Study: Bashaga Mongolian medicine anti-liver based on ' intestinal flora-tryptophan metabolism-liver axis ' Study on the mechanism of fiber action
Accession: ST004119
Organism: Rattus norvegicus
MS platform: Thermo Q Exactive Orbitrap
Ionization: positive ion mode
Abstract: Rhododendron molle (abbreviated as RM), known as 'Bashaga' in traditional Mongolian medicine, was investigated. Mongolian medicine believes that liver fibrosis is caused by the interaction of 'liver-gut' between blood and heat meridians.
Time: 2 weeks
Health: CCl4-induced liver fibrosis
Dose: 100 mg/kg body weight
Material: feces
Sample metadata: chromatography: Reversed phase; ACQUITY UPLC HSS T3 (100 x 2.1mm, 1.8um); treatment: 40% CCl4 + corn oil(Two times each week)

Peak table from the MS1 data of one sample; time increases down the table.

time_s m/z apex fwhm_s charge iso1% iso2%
369 555.3370 2.0e5 9 - - -
369 311.2366 2.0e5 13 - - -
369 464.3368 1.8e5 9 - - -
369 179.1431 1.8e5 33 - - -
369 427.2837 1.8e5 11 - - -
371 455.2768 1.2e6 20 1 28 -
371 243.2106 1.1e6 15 - - -
371 382.2434 5.8e5 13 - - -
371 385.2371 5.4e5 9 - - -
371 415.2830 5.2e5 9 - - -
371 492.3530 4.7e5 9 - - -
371 229.1949 4.7e5 17 - - -
371 181.1223 3.1e5 17 - - -
371 447.3097 3.0e5 30 - - -
371 547.3603 2.9e5 22 - - -
371 293.2473 2.2e5 22 - - -
371 271.2056 1.8e5 24 - - -
374 415.3204 1.5e6 30 1 23 -
374 484.2749 1.0e6 11 - - -
374 426.4050 9.1e5 11 - - -
374 423.3619 7.8e5 11 - - -
374 369.2610 5.9e5 15 - - -
374 195.1380 5.0e5 17 - - -
374 642.3687 4.1e5 22 1 32 -
374 200.2276 3.5e5 28 - - -
374 513.3187 3.5e5 13 - - -
374 330.2636 3.4e5 22 - - -
374 514.3213 3.1e5 15 - - -
374 602.3094 2.5e5 9 - - -
374 364.2326 2.2e5 54 - - -
374 527.3341 2.2e5 28 - - -
374 489.2310 2.1e5 15 - - -
374 259.2056 2.0e5 22 - - -
374 299.2006 1.8e5 11 - - -
374 317.2104 1.7e5 9 - - -
374 200.2498 1.4e5 11 - - -
376 177.1637 1.9e6 11 - - -
376 189.1637 1.6e6 11 1 17 -
376 317.2473 1.5e6 9 1 19 -
376 459.3471 1.2e6 19 1 34 -
376 441.3723 1.2e6 11 1 40 -
376 399.3257 9.3e5 24 1 32 -
376 311.6980 7.6e5 9 - - -
376 133.1013 7.4e5 13 - - -
376 201.1637 6.5e5 17 - - -
376 203.1794 6.1e5 13 - - -
376 311.2578 5.8e5 15 - - -
376 231.1743 5.3e5 13 - - -
376 381.3149 5.0e5 22 - - -
376 173.1325 4.7e5 17 - - -
376 193.1588 4.5e5 15 - - -
376 405.3145 4.5e5 13 - - -
376 217.1587 3.1e5 13 - - -
376 397.3462 3.0e5 17 - - -
376 535.3241 2.8e5 17 - - -
376 320.6846 2.6e5 9 - - -
376 278.2193 2.4e5 24 - - -
376 300.2611 2.3e5 15 - - -
376 157.1012 2.1e5 11 - - -
376 461.3625 2.0e5 22 - - -
376 326.1961 1.5e5 45 - - -
376 139.1117 1.4e5 17 - - -
378 488.3169 2.1e6 9 1 40 -
378 333.1669 1.5e6 9 - - -
378 475.3400 1.2e6 13 1 24 -
378 321.2575 1.2e6 15 1 24 -
378 221.1535 1.1e6 20 - - -
378 215.1794 1.1e6 15 - - -
378 175.1482 1.1e6 17 1 14 -
378 135.1169 1.0e6 13 - - -
378 237.1120 1.0e6 9 - - -
378 161.1325 9.7e5 17 - - -
378 209.1172 9.4e5 9 - - -
378 147.1168 9.2e5 17 - - -
378 255.1225 9.2e5 9 - - -
378 261.1847 8.5e5 15 - - -
378 524.3709 8.4e5 11 - - -
378 247.1692 8.4e5 11 - - -
378 411.3255 8.2e5 13 1 30 -
378 249.1847 8.1e5 13 - - -
378 239.1430 8.0e5 17 2 42 -
378 449.3253 7.7e5 9 - - -
378 395.3305 7.2e5 11 - - -
378 275.2004 7.1e5 22 - - -
378 429.3362 6.4e5 20 1 28 -
378 422.3113 5.9e5 20 - - -
378 293.1745 5.8e5 9 - - -
378 248.1483 5.8e5 15 2 32 -
378 219.1743 5.6e5 17 - - -
378 531.2729 5.5e5 13 - - -
378 408.2502 5.4e5 9 - - -
378 245.1535 5.4e5 9 - - -
378 207.1744 5.3e5 13 - - -
378 149.1325 5.3e5 17 - - -
378 207.1380 5.3e5 11 - - -
378 488.2456 5.1e5 13 - - -
378 187.1482 5.0e5 17 - - -
378 121.1014 5.0e5 17 - - -
378 410.2170 5.0e5 9 - - -
378 285.2422 4.6e5 22 - - -
378 191.1793 4.2e5 13 - - -
378 223.1692 4.1e5 20 - - -
378 199.1481 4.0e5 13 - - -
378 213.1636 4.0e5 13 - - -
378 716.3690 4.0e5 15 - - -
378 243.1741 3.8e5 9 - - -
378 519.3660 3.5e5 17 - - -
378 163.1481 3.5e5 24 - - -
378 217.1951 3.1e5 15 - - -
378 663.4429 3.1e5 9 - - -
378 528.2638 3.1e5 13 - - -
378 531.3294 2.9e5 37 - - -
378 393.3142 2.9e5 28 - - -
378 296.2948 2.7e5 17 - - -
378 490.2462 2.5e5 13 - - -
378 472.3130 2.3e5 22 - - -
378 498.3057 2.2e5 13 - - -
378 256.2996 2.2e5 15 - - -
378 185.1325 2.0e5 22 - - -
378 519.3306 2.0e5 24 - - -
378 554.2805 1.9e5 17 - - -
378 241.1948 1.9e5 15 - - -
378 529.3163 1.9e5 37 - - -
378 257.1899 1.8e5 15 - - -
378 435.3466 1.8e5 15 - - -
378 191.1429 1.7e5 9 - - -
378 539.3558 1.7e5 11 - - -
378 563.3556 1.6e5 26 - - -
378 529.2499 1.5e5 9 - - -
378 137.0960 1.5e5 22 - - -
378 804.4571 1.5e5 19 - - -
378 125.0963 1.4e5 17 - - -
380 344.3158 8.1e5 13 - - -
380 435.3251 7.7e5 13 - - -
380 401.2317 6.8e5 13 - - -
380 313.2734 6.0e5 19 - - -
380 532.3677 6.0e5 11 - - -
380 205.1587 5.8e5 13 - - -
380 266.2841 5.3e5 9 - - -
380 448.2431 4.4e5 9 - - -
380 338.3415 4.3e5 115 - - -
380 441.2248 3.4e5 9 - - -
380 237.1849 3.1e5 9 - - -
380 431.2771 2.7e5 17 - - -
380 467.3146 2.3e5 26 - - -
380 561.3401 2.1e5 24 - - -
380 519.3115 2.1e5 30 - - -
380 233.1898 2.0e5 22 - - -
380 245.1899 1.8e5 13 - - -
380 167.1067 1.8e5 22 - - -
380 165.1275 1.6e5 20 - - -
380 239.1640 1.6e5 39 - - -
380 369.2424 1.6e5 24 - - -
382 335.2578 1.1e6 9 - - -
382 398.3261 3.5e5 13 - - -
382 417.2992 2.2e5 13 - - -
382 164.0669 1.3e5 28 - - -
384 469.3310 1.8e6 11 1 40 -
384 427.3539 1.0e6 17 - - -
384 387.1927 8.4e5 6 - - -
384 449.3350 8.0e5 11 - - -
384 272.2946 7.3e5 13 - - -
384 358.2942 6.6e5 9 - - -
384 325.2522 5.9e5 11 - - -
384 328.3208 5.1e5 15 - - -
384 361.2735 4.2e5 9 - - -
384 307.2266 2.4e5 9 - - -
384 573.3170 2.1e5 13 - - -
384 379.3331 1.9e5 15 - - -
387 468.3082 1.7e6 9 1 26 -
387 427.3205 9.6e5 13 1 30 -
387 298.3101 9.1e5 9 - - -
387 454.2924 8.7e5 9 - - -
387 429.2400 5.9e5 9 - - -
387 486.2297 4.8e5 9 - - -
387 327.2681 4.0e5 11 - - -
387 370.2947 2.5e5 11 - - -
387 399.2891 2.2e5 19 - - -
389 337.2522 1.9e6 11 1 36 -
389 498.2435 1.4e6 9 - - -
389 582.3423 1.1e6 9 - - -
389 346.3314 1.0e6 9 - - -
389 616.4261 9.9e5 11 1 33 -
389 575.4889 9.1e5 9 1 30 -
389 527.3843 7.2e5 9 - - -
389 505.4110 5.6e5 9 - - -
389 528.3163 4.1e5 35 - - -
389 488.2298 4.0e5 9 - - -
389 123.0405 3.8e5 78 - - -
389 289.1796 3.7e5 15 - - -
389 414.2153 3.6e5 9 - - -
389 604.3239 3.2e5 15 - - -
389 192.0653 3.2e5 9 - - -
389 442.3016 2.6e5 43 - - -
389 305.2472 1.9e5 39 - - -
389 453.2994 1.6e5 35 - - -
389 452.3230 1.5e5 24 - - -
389 661.4047 1.3e5 13 - - -
391 323.2215 1.6e6 9 - - -
391 452.4208 1.4e6 11 1 30 -
